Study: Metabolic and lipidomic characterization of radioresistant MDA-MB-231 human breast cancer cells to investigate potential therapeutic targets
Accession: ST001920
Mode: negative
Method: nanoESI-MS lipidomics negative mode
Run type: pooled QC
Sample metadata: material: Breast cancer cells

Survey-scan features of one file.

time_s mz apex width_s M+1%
20 548.4 1.6e3 2 -
20 720.5 1.5e3 2 -
20 779.5 1.4e3 1 -
20 641.7 2.8e3 2 -
20 618.4 2.2e3 2 -
20 620.8 2.1e3 1 -
20 1034.4 1.9e3 1 -
20 1033.2 1.8e3 1 -
20 817.7 1.7e3 3 -
20 1037.1 1.6e3 1 -
20 637.7 1.6e3 2 -
20 1053.9 1.6e3 3 -
20 693.4 1.4e3 2 -
20 772.5 1.4e3 1 -
20 1026.8 1.3e3 1 -
20 624.2 2.5e3 7 -
20 813.5 1.9e3 6 -
20 1055.8 1.8e3 2 -
20 524.2 1.8e3 3 -
20 1056.5 1.8e3 3 -
20 733.3 1.7e3 2 -
20 523.2 1.6e3 5 -
20 874.7 1.6e3 4 -
20 1077.1 1.4e3 1 -
20 822.5 1.3e3 2 -
20 631.2 2.7e3 4 -
20 569.2 2.6e3 3 -
20 792.5 2.5e3 6 -
20 773.7 2.3e3 3 -
20 872.7 2.2e3 2 -
20 631.8 2.1e3 1 -
20 1028.4 1.9e3 1 -
20 858.7 1.6e3 2 -
20 1093.2 1.6e3 2 -
20 1083.0 1.5e3 2 80
20 848.8 1.2e3 1 -
20 540.3 2.8e3 2 -
20 844.4 2.4e3 5 -
20 1060.4 2.0e3 3 -
20 623.4 2.0e3 5 -
20 553.2 1.9e3 2 -
20 890.6 1.9e3 2 -
20 859.6 1.8e3 2 -
20 647.2 1.8e3 1 -
20 872.4 1.6e3 2 -
20 649.7 1.6e3 1 -
20 507.8 1.6e3 1 -
20 1087.9 1.4e3 1 -
20 658.9 1.4e3 1 -
20 815.5 1.4e3 1 -
20 782.4 1.4e3 1 -
20 554.1 1.4e3 2 -
20 622.2 2.0e3 3 -
20 605.2 2.0e3 4 -
20 633.5 1.7e3 2 -
20 626.5 1.7e3 2 -
20 791.8 1.5e3 1 -
20 1063.6 2.6e3 3 -
20 791.5 2.4e3 2 -
20 764.7 2.1e3 1 -
20 721.6 2.1e3 5 -
20 757.4 2.0e3 1 -
20 1014.8 2.0e3 3 -
20 649.1 1.8e3 2 -
20 636.5 1.8e3 2 -
20 1062.1 1.7e3 2 -
20 604.4 1.5e3 2 -
20 657.5 1.2e3 1 -
20 766.7 2.3e3 3 -
20 1038.0 2.1e3 2 -
20 634.1 2.0e3 4 -
20 857.3 1.9e3 2 -
20 676.7 1.7e3 1 -
20 622.3 1.7e3 1 -
20 507.3 1.7e3 1 -
20 1085.4 1.7e3 1 -
20 1030.2 1.6e3 4 -
20 731.9 1.5e3 4 -
20 768.5 1.2e3 1 -
21 766.5 2.3e3 4 -
21 1012.7 2.3e3 6 -
21 833.3 2.3e3 4 -
21 1062.9 2.2e3 3 90
21 623.1 2.1e3 3 -
21 579.5 1.9e3 2 -
21 1036.4 1.9e3 2 -
21 1057.4 1.8e3 1 -
21 802.4 1.8e3 4 -
21 1058.7 1.8e3 2 -
21 746.5 1.8e3 2 -
21 1060.6 1.6e3 1 -
21 511.8 1.6e3 3 -
21 814.1 1.6e3 1 -
21 1091.0 1.5e3 3 -
21 570.8 1.4e3 2 -
21 597.6 2.7e3 6 -
21 624.4 2.5e3 2 63
21 508.2 2.5e3 3 -
21 639.7 2.4e3 2 -
21 911.5 2.1e3 1 -
21 733.5 1.9e3 2 -
21 820.4 1.9e3 4 -
21 550.7 1.8e3 2 -
21 620.9 1.6e3 2 -
21 1027.8 1.5e3 2 -
21 674.2 1.5e3 1 -
21 1043.6 1.4e3 2 -
21 629.3 1.4e3 1 -
21 874.3 1.4e3 2 -
21 1070.6 1.4e3 2 -
21 645.2 1.4e3 3 -
21 831.2 2.7e3 4 -
21 642.4 2.6e3 3 -
21 744.6 2.5e3 3 -
21 600.6 2.5e3 3 -
21 883.6 2.2e3 3 -
21 637.3 2.0e3 1 -
21 821.5 2.0e3 2 -
21 884.6 2.0e3 3 -
21 716.5 1.9e3 7 -
21 732.2 1.9e3 2 -
21 553.2 1.8e3 2 -
21 804.8 1.8e3 2 -
21 813.0 1.8e3 1 -
21 1011.2 1.7e3 2 -
21 524.3 1.7e3 2 -
21 627.2 1.7e3 2 -
21 1044.7 1.6e3 1 -
21 1060.0 1.6e3 1 -
21 1080.7 1.6e3 1 -
21 871.3 1.6e3 1 -
21 909.6 1.5e3 1 -
21 654.7 1.5e3 2 -
21 481.3 1.4e3 2 -
21 643.1 1.3e3 3 -
21 771.8 1.3e3 3 -
21 1032.2 1.3e3 2 -
21 986.4 1.1e3 2 -
21 577.5 2.6e3 1 -
21 757.6 2.6e3 1 -
21 604.1 2.3e3 1 -
21 1030.7 2.2e3 11 -
21 774.3 2.2e3 2 -
21 624.2 2.1e3 3 -
21 635.2 2.0e3 1 -
21 830.6 2.0e3 5 -
21 548.7 1.9e3 2 -
21 642.1 1.9e3 2 -
21 812.6 1.9e3 1 -
21 1034.6 1.8e3 2 97
21 1032.7 1.7e3 2 -
21 772.5 1.7e3 2 -
21 1092.9 1.7e3 1 -
21 1074.5 1.6e3 1 -
21 871.6 1.5e3 1 -
21 1053.2 1.5e3 1 97
21 1110.8 1.3e3 1 -
21 810.0 2.8e3 2 -
21 834.3 2.6e3 2 -
21 792.5 2.6e3 3 -
21 750.6 2.6e3 2 -
21 719.3 2.4e3 1 -
21 637.0 2.3e3 4 -
21 1062.7 2.3e3 6 -
21 1069.6 2.2e3 2 -
21 811.6 2.1e3 6 -
21 602.0 2.1e3 1 -
21 716.7 1.7e3 2 -
21 777.6 1.6e3 1 73
21 869.6 1.4e3 1 -
21 1054.8 1.4e3 1 -
21 783.8 2.7e3 2 -
21 506.1 2.1e3 1 -
21 1088.9 2.1e3 2 -
21 599.3 2.0e3 2 -
21 512.3 1.9e3 3 -
21 551.7 1.8e3 1 -
21 1059.8 1.6e3 1 -
21 839.5 1.5e3 1 -
21 1087.4 1.5e3 1 -
21 1085.0 1.4e3 1 -
21 1070.3 1.2e3 1 -
21 864.8 2.7e3 2 73
21 510.5 2.6e3 2 -
21 844.6 2.5e3 3 51
21 598.3 2.5e3 3 -
21 567.6 2.5e3 1 -
21 1066.4 2.5e3 1 -
21 619.1 2.4e3 7 -
21 1041.9 2.3e3 1 -
21 1012.9 2.2e3 1 57
21 845.4 2.1e3 3 79
21 1030.8 2.1e3 2 -
21 638.3 2.0e3 3 -
21 693.6 1.8e3 1 -
21 720.7 1.8e3 5 -
21 1090.5 1.8e3 4 -
21 484.3 1.8e3 2 -
21 636.7 1.8e3 1 -
21 767.5 1.7e3 3 -
21 1071.6 1.4e3 1 -
21 581.1 2.7e3 4 -
21 620.3 2.1e3 4 -
21 634.4 2.1e3 2 -
21 889.7 1.8e3 1 89
21 648.1 1.8e3 1 -
21 646.2 1.7e3 4 -
21 644.1 1.6e3 3 -
21 717.7 1.5e3 1 -
21 1070.0 1.5e3 1 -
21 650.1 1.5e3 2 -
21 723.6 1.4e3 3 -
21 1043.4 1.3e3 2 -
21 1096.9 1.3e3 1 -
21 911.5 1.3e3 1 -
22 775.6 2.6e3 1 -
22 640.4 2.6e3 2 -
22 832.5 2.6e3 10 -
22 1059.2 2.3e3 1 -
22 816.6 2.2e3 3 -
22 549.4 2.2e3 2 -
22 591.6 2.1e3 2 -
22 1063.9 1.7e3 3 -
22 746.7 1.7e3 4 -
22 873.6 1.6e3 2 -
22 1083.8 1.5e3 1 -
22 815.2 1.5e3 2 -
22 722.7 1.4e3 2 -
22 1055.9 1.3e3 1 -
22 1094.6 1.2e3 2 -
22 533.0 2.8e3 2 -
22 631.0 2.7e3 1 -
22 601.2 2.2e3 2 -
22 833.0 1.8e3 2 -
22 1014.3 1.7e3 1 -
22 1014.1 1.5e3 1 -
22 1055.6 1.4e3 1 -
22 821.6 1.4e3 1 -
22 811.2 1.2e3 1 -
23 465.8 8.4e1 1 -
23 466.4 6.8e-03 1 -
24 405.4 6.7e1 1 -
24 404.9 3.7e-03 1 -
33 564.7 2.2e3 3 -
33 609.8 2.1e3 3 -
33 536.1 1.9e3 3 -
33 558.5 1.9e3 2 -
33 596.1 1.8e3 3 -
33 580.2 1.7e3 2 -
33 595.0 1.6e3 3 -
33 606.1 1.5e3 2 -
33 592.0 1.4e3 2 -
33 556.7 1.3e3 2 -
33 593.1 1.2e3 2 -
33 631.8 1.2e3 2 -
33 567.9 1.2e3 3 -
33 600.0 1.2e3 2 -
33 551.1 1.2e3 4 -
33 579.1 1.2e3 2 -
33 549.7 1.1e3 2 -
33 639.9 1.1e3 2 40
33 617.9 1.0e3 2 46
33 575.7 9.7e2 5 -
33 576.2 9.7e2 3 -
33 552.4 9.7e2 2 50
33 577.7 9.7e2 3 -
33 550.0 9.5e2 2 -
33 599.7 9.4e2 2 -
33 589.8 8.6e2 2 -
33 510.5 8.1e2 3 -
33 577.3 8.1e2 3 -
33 648.1 8.0e2 2 -
33 600.7 7.9e2 11 -
33 598.8 7.9e2 5 -
33 598.4 7.7e2 3 -
33 597.6 7.7e2 5 -
33 596.8 7.5e2 2 -
33 633.5 7.4e2 2 -
33 548.8 7.0e2 2 -
33 641.5 6.7e2 2 -
33 552.9 6.3e2 2 -
33 625.6 6.2e2 3 -
33 622.8 5.8e2 3 -
33 656.1 5.7e2 2 -
33 508.3 5.6e2 3 -
33 647.3 5.5e2 2 -
33 658.0 5.5e2 4 -
33 655.8 5.5e2 2 -
33 484.0 5.2e2 2 -
33 646.1 5.0e2 2 -
33 621.8 4.9e2 3 -
33 506.9 4.9e2 2 -
33 655.1 4.7e2 4 -
33 657.7 4.4e2 2 -
33 547.8 4.0e2 4 -
33 658.8 4.0e2 2 -
33 482.4 3.8e2 2 -
33 470.1 3.3e2 4 -
33 527.1 2.6e2 2 -
33 534.8 2.7e3 2 -
33 786.2 1.6e3 2 -
33 616.6 8.9e2 2 -
33 554.9 4.8e2 2 -
33 524.3 4.5e2 2 -
33 641.7 4.5e2 2 -
33 602.9 4.0e2 11 -
33 721.5 3.2e2 2 -
33 694.4 3.2e2 4 -
33 671.1 3.0e2 2 -
33 850.3 2.7e2 2 -
33 788.1 2.7e3 2 52
33 587.2 2.5e3 2 60
33 760.6 2.2e3 2 58
33 807.5 2.0e3 2 79
33 536.3 2.0e3 4 -
33 807.9 2.0e3 2 80
33 885.7 1.9e3 2 54
33 759.9 1.9e3 2 41
33 611.0 1.9e3 2 -
33 608.6 1.8e3 3 -
33 808.3 1.8e3 2 53
33 610.3 1.8e3 3 -
33 559.3 1.7e3 2 -
33 611.4 1.6e3 3 -
33 583.9 1.6e3 2 -
33 789.4 1.5e3 2 47
33 761.2 1.5e3 2 59
33 606.6 1.5e3 2 -
33 607.3 1.5e3 2 -
33 1041.4 1.4e3 2 77
33 540.4 1.4e3 2 38
33 758.2 1.3e3 2 60
33 807.1 1.3e3 2 -
33 835.7 1.3e3 2 66
33 615.8 1.3e3 2 -
33 831.6 1.2e3 1 56
33 538.7 1.2e3 2 -
33 1066.4 1.2e3 2 93
33 612.7 1.2e3 2 -
33 757.8 1.1e3 2 72
33 588.5 1.1e3 2 -
33 1043.6 1.1e3 2 67
33 511.5 1.1e3 3 48
33 632.1 1.1e3 2 -
33 580.5 1.0e3 2 -
33 832.1 9.9e2 2 45
33 748.5 9.8e2 2 45
33 789.8 9.4e2 2 -
33 810.1 9.4e2 2 51
33 1040.9 9.3e2 1 91
33 748.7 9.1e2 2 48
33 810.4 9.1e2 2 53
33 834.4 9.0e2 2 80
33 1064.1 8.6e2 2 -
33 805.6 8.6e2 2 -
33 806.3 8.6e2 2 -
33 598.1 8.5e2 2 -
33 1066.0 8.3e2 2 77
33 1040.5 8.3e2 2 63
33 782.1 7.9e2 2 79
33 601.1 7.8e2 13 -
33 575.2 7.8e2 5 -
33 635.1 7.4e2 2 -
33 1068.2 7.3e2 1 -
33 886.5 7.3e2 2 -
33 642.4 7.2e2 2 -
33 1037.3 7.2e2 2 80
33 1087.3 7.1e2 3 62
33 774.6 7.0e2 2 -
33 1038.7 6.8e2 1 65
33 832.4 6.8e2 2 66
33 1064.8 6.8e2 1 -
33 863.3 6.8e2 2 -
33 775.4 6.7e2 2 -
33 1066.7 6.7e2 3 68
33 634.5 6.7e2 4 -
33 623.3 6.6e2 3 -
33 775.7 6.5e2 1 -
33 784.6 6.3e2 2 -
33 863.7 6.2e2 2 -
33 644.4 6.2e2 2 -
33 776.6 6.1e2 2 66
33 861.6 6.0e2 1 70
33 1085.8 6.0e2 2 74
33 732.3 5.8e2 2 -
33 776.3 5.7e2 2 70
33 805.0 5.6e2 2 -
33 804.3 5.5e2 1 -
33 629.9 5.4e2 2 -
33 1088.1 5.2e2 2 -
33 773.6 5.2e2 3 -
33 792.4 5.2e2 2 -
33 666.0 5.2e2 2 63
33 1034.9 5.2e2 1 -
33 1062.1 5.2e2 2 -
33 646.4 5.1e2 2 -
33 656.8 5.0e2 2 -
33 816.3 5.0e2 1 -
33 656.4 5.0e2 2 -
33 812.6 5.0e2 2 -
